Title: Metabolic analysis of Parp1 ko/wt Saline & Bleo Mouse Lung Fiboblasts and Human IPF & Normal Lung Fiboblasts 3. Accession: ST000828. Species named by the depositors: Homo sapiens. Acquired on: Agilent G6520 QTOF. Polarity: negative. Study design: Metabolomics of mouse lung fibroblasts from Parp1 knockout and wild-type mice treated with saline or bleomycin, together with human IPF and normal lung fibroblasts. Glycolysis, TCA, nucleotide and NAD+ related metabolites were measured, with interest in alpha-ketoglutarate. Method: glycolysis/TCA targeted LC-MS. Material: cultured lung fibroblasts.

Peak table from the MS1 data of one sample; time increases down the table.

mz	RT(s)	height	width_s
130.050	650	1.6e3	14
419.084	650	6.6e2	7
146.982	651	1.6e3	15
145.170	651	8.1e2	14
162.953	651	5.8e2	5
212.020	652	1.6e3	30
288.984	652	1.3e3	10
136.893	652	6.2e2	15
335.080	653	9.2e2	13
399.184	653	7.6e2	12
287.980	653	6.9e2	15
171.135	654	1.2e3	7
253.217	654	8.9e2	52
94.924	654	7.5e2	54
164.036	654	7.1e2	17
129.088	654	6.8e2	13
244.129	655	8.2e2	22
208.070	657	6.0e2	6
241.216	658	1.4e3	88
193.054	658	1.3e3	10
208.072	658	6.5e2	13
203.103	659	1.4e3	11
201.035	659	8.3e2	5
218.998	659	6.7e2	10
417.071	659	6.0e2	17
157.083	659	5.8e2	8
126.019	660	1.2e3	8
144.032	662	9.0e2	14
298.998	664	1.3e3	8
1008.000	665	7.3e2	21
305.024	666	5.8e2	8
452.174	667	6.9e2	14
235.177	667	6.4e2	21
438.164	668	1.2e3	17
321.081	668	6.7e2	11
276.059	669	8.2e2	17
171.137	670	1.2e3	47
496.267	671	9.9e2	15
88.040	672	1.5e3	17
257.076	673	8.8e2	21
208.071	674	5.8e2	13
210.038	675	7.5e2	18
807.983	676	1.4e3	9
269.246	676	7.1e2	37
176.043	677	9.8e2	31
295.032	677	8.5e2	12
299.008	677	7.6e2	8
281.248	678	1.3e3	143
199.170	678	6.4e2	16
201.967	679	1.3e3	14
983.992	679	1.1e3	6
203.963	679	7.2e2	5
322.075	681	7.0e2	10
218.994	681	6.6e2	13
136.892	682	6.9e2	16
426.162	683	1.1e3	17
136.889	683	7.4e2	14
693.972	683	7.0e2	65
189.088	684	9.5e2	12
426.158	685	1.2e3	26
208.072	686	8.2e2	13
173.057	687	1.2e3	14
978.976	688	7.7e2	130
279.231	688	6.2e2	45
1080.004	688	5.8e2	19
235.178	689	7.3e2	32
176.049	690	1.2e3	39
116.070	690	1.1e3	35
185.021	690	1.0e3	17
244.092	691	8.6e2	16
263.052	692	5.8e2	7
305.024	693	6.6e2	8
147.053	694	8.5e2	16
203.065	696	1.1e3	16
156.989	696	1.0e3	62
345.084	696	6.9e2	20
249.986	697	9.0e2	11
387.021	697	6.1e2	19
192.957	699	7.0e2	55
130.046	700	6.5e2	12
248.046	701	7.3e2	11
254.077	701	6.2e2	4
208.934	702	1.0e3	35
299.002	703	8.8e2	33
248.041	703	7.2e2	13
197.804	703	7.1e2	10
193.052	704	1.1e3	60
210.933	704	6.9e2	10
195.810	704	6.1e2	58
154.945	705	1.1e3	37
130.050	705	9.6e2	15
269.247	705	6.2e2	26
1040.322	705	5.8e2	10
121.031	706	1.1e3	79
196.071	706	1.1e3	11
249.987	706	7.2e2	10
299.006	707	8.1e2	5
256.089	707	6.1e2	12
856.980	708	9.1e2	32
286.911	709	7.3e2	27
285.099	710	1.5e3	108
143.106	710	1.2e3	70
152.884	710	6.7e2	12
171.138	712	1.2e3	13
274.051	712	7.4e2	7
253.218	712	5.9e2	9
299.003	713	1.2e3	22
387.022	713	7.9e2	9
205.080	715	7.1e2	13
1080.008	715	6.6e2	59
174.991	716	5.9e2	9
268.797	719	7.0e2	20
205.083	719	6.5e2	20
193.055	720	8.3e2	8
192.958	720	8.1e2	24
1008.005	720	6.6e2	6
121.033	721	8.4e2	35
1063.019	721	6.7e2	68
129.049	721	6.7e2	13
728.995	722	9.2e2	29
225.097	722	8.5e2	27
183.005	722	5.8e2	33
143.020	724	8.0e2	12
909.050	724	6.3e2	45
982.293	725	1.2e3	16
268.800	725	6.2e2	25
227.201	726	9.5e2	58
131.044	726	7.2e2	32
334.126	726	6.0e2	16
253.217	727	6.9e2	49
337.235	728	6.6e2	11
258.988	730	6.1e2	18
116.071	732	8.9e2	112
780.026	733	1.4e3	257
256.851	734	1.1e3	52
320.975	734	1.1e3	14
306.938	734	6.8e2	41
129.090	735	6.6e2	32
984.013	736	1.0e3	9
381.003	736	6.1e2	11
241.218	737	1.2e3	5
171.137	737	1.1e3	53
469.025	737	6.6e2	23
222.935	738	1.4e3	83
280.894	738	7.5e2	8
316.804	738	7.4e2	15
200.887	738	6.0e2	25
299.004	739	1.3e3	21
187.096	739	6.6e2	11
981.819	739	6.5e2	9
258.847	740	1.3e3	29
176.044	740	9.7e2	42
287.140	740	7.7e2	21
150.886	740	5.7e2	53
304.853	741	8.1e2	18
199.169	741	6.8e2	34
269.248	741	6.4e2	38
198.970	742	1.1e3	88
983.998	742	1.0e3	6
231.062	742	1.0e3	30
386.942	742	8.1e2	20
304.940	743	1.5e3	16
263.012	743	1.2e3	63
254.960	743	6.7e2	23
174.106	743	6.5e2	17
204.971	743	6.0e2	13
581.961	744	8.5e2	19
188.938	744	6.6e2	12
240.883	744	6.2e2	9
959.989	745	1.1e3	13
238.885	745	7.1e2	27
246.894	745	6.7e2	7
427.018	745	6.2e2	9
136.935	745	5.7e2	23
328.984	746	1.4e3	16
231.065	746	1.2e3	12
280.893	746	9.3e2	31
257.044	746	7.4e2	8
286.971	747	8.1e2	21
958.240	747	6.9e2	13
127.000	748	1.0e3	43
306.933	748	5.9e2	10
258.982	748	5.8e2	15
340.990	749	7.4e2	23
135.033	749	7.3e2	25
130.086	750	1.3e3	56
131.082	751	1.6e3	45
255.106	751	1.6e3	32
328.982	751	1.3e3	36
468.940	751	6.3e2	17
362.899	752	7.4e2	31
280.895	752	6.5e2	7
260.842	752	6.0e2	20
984.001	753	9.8e2	6
208.070	753	7.0e2	21
322.966	753	6.7e2	15
427.009	753	6.7e2	15
200.886	753	6.2e2	9
241.216	754	1.2e3	34
198.894	754	7.7e2	11
480.182	754	6.7e2	34
121.031	755	1.1e3	59
296.927	755	5.8e2	43
143.021	756	1.0e3	54
143.107	757	1.2e3	53
156.986	757	8.0e2	20
284.267	758	1.3e3	163
299.002	758	1.0e3	48
99.006	758	7.5e2	44
364.976	758	6.4e2	24
320.971	759	1.5e3	45
258.845	759	9.7e2	5
444.978	759	7.6e2	34
402.979	759	7.1e2	29
469.023	760	9.1e2	25
257.047	760	6.4e2	8
231.063	761	1.0e3	15
410.984	761	9.1e2	32
728.994	761	8.3e2	23
909.052	761	7.5e2	64
1176.240	761	7.3e2	12
1007.997	762	7.2e2	90
316.806	762	6.5e2	14
338.934	763	7.8e2	15
235.175	764	7.3e2	14
340.986	764	6.9e2	15
200.891	764	6.2e2	13
362.976	765	1.3e3	34
258.986	766	8.8e2	34
322.966	767	7.0e2	17
154.060	767	6.1e2	11
235.179	768	8.2e2	65
958.241	769	6.5e2	5
280.976	770	1.5e3	68
261.059	770	9.3e2	35
127.001	770	9.1e2	28
268.800	770	7.3e2	14
60.017	770	6.7e2	54
232.922	771	1.3e3	16
193.054	771	1.0e3	51
304.938	772	1.2e3	58
320.976	773	1.2e3	23
272.118	774	6.9e2	18
224.933	774	6.1e2	41
258.847	775	9.0e2	68
231.060	775	8.0e2	14
286.907	776	6.7e2	50
340.989	777	6.9e2	7
154.059	778	5.8e2	7
485.194	779	6.0e2	8
99.005	781	8.8e2	22
254.960	782	6.2e2	22
253.215	783	7.7e2	11
241.214	784	9.0e2	9
256.854	786	1.1e3	9
984.011	786	1.1e3	43
257.045	786	7.5e2	23
337.233	786	6.9e2	14
386.944	787	7.2e2	12
308.099	788	1.2e3	15
286.909	788	8.2e2	14
279.231	788	6.1e2	9
273.626	790	1.1e3	23
129.091	790	8.7e2	12
134.896	790	8.4e2	15
171.101	790	7.7e2	53
204.968	790	6.2e2	49
262.933	790	5.9e2	11
269.247	791	6.4e2	27
281.246	792	1.0e3	10
238.889	792	7.0e2	17
304.855	792	6.7e2	47
304.934	793	6.2e2	7
208.933	794	8.4e2	43
129.055	794	6.9e2	21
280.894	794	6.3e2	33
188.936	795	6.0e2	10
345.015	796	1.2e3	7
126.999	796	6.3e2	19
238.886	797	7.0e2	23
984.003	798	1.2e3	28
785.976	799	1.2e3	5
274.128	799	1.2e3	14
581.958	799	1.1e3	21
940.002	799	8.1e2	37
978.972	799	6.5e2	22
232.999	800	5.8e2	18
121.029	803	7.7e2	10
1080.009	803	7.1e2	50
143.021	803	6.9e2	37
256.851	804	1.0e3	25
280.975	804	6.4e2	7
249.034	805	1.1e3	6
183.004	807	6.0e2	10
129.089	807	5.9e2	30
258.989	807	5.9e2	9
230.913	807	5.8e2	8
115.075	808	1.1e3	65
693.975	808	6.0e2	28
198.892	809	1.2e3	60
113.020	809	5.8e2	10
246.895	810	6.8e2	41
141.124	811	9.7e2	47
208.069	811	6.4e2	26
174.989	812	6.3e2	15
263.008	813	8.0e2	21
121.033	813	7.5e2	7
306.031	813	5.9e2	12
281.248	814	1.1e3	47
134.898	814	8.7e2	11
200.888	816	8.0e2	21
253.218	816	6.2e2	42
171.101	817	7.9e2	32
882.021	817	5.9e2	57
171.137	818	1.1e3	16
227.201	819	1.0e3	50
205.053	819	7.2e2	25
581.955	820	9.6e2	13
146.100	820	8.1e2	44
387.021	820	7.5e2	14
345.010	820	7.4e2	10
156.988	820	7.1e2	12
198.963	821	6.4e2	28
227.100	822	1.4e3	47
241.216	822	1.3e3	87
94.980	822	6.7e2	99
185.091	822	6.0e2	7
203.055	824	1.4e3	39
283.065	824	1.1e3	8
984.007	826	1.2e3	18
173.007	826	6.4e2	5
283.067	827	1.2e3	19
156.984	828	6.7e2	8
176.042	829	8.1e2	15
387.022	829	6.1e2	13
121.032	830	8.2e2	32
246.978	831	7.0e2	22
199.168	831	5.9e2	26
299.004	832	9.2e2	13
258.843	832	6.2e2	9
210.928	836	8.1e2	12
227.199	837	8.2e2	45
156.987	838	7.4e2	8
254.959	838	6.4e2	25
333.058	839	1.6e3	20
171.100	840	6.9e2	12
387.015	840	5.9e2	10
129.091	842	5.8e2	15
193.054	843	6.4e2	9
171.136	844	9.4e2	35
181.009	844	8.5e2	29
287.053	845	6.8e2	20
285.103	846	9.5e2	9
693.968	847	5.8e2	40
173.103	848	9.0e2	24
253.218	848	6.8e2	12
167.019	849	8.3e2	4
136.889	849	6.5e2	12
116.070	850	6.0e2	15
286.911	851	1.5e3	37
281.247	851	1.2e3	49
288.907	851	8.9e2	23
256.850	851	6.3e2	14
193.052	852	6.9e2	11
199.170	852	6.4e2	9
210.932	853	7.6e2	38
208.072	853	7.3e2	9
121.033	854	9.3e2	11
581.956	854	8.6e2	131
223.020	855	9.5e2	13
227.202	855	8.6e2	27
181.006	855	7.0e2	38
728.996	855	6.1e2	91
134.972	855	5.8e2	10
978.982	856	7.1e2	47
982.390	856	6.1e2	5
156.988	858	7.3e2	12
129.090	858	5.8e2	13
115.075	859	1.1e3	91
171.102	859	7.8e2	13
171.139	860	8.6e2	7
116.073	860	6.7e2	22
940.003	860	6.2e2	65
325.015	862	7.7e2	19
1063.025	864	7.4e2	6
269.929	864	7.1e2	8
150.885	864	6.3e2	15
285.102	865	7.4e2	8
248.040	865	6.8e2	24
143.107	866	1.3e3	24
305.020	866	9.0e2	20
210.929	866	7.4e2	6
213.967	866	6.9e2	15
274.052	866	6.2e2	43
191.985	867	1.4e3	13
299.002	867	7.6e2	20
309.031	867	6.3e2	7
114.019	868	9.0e2	10
978.970	868	6.8e2	13
88.040	869	1.4e3	13
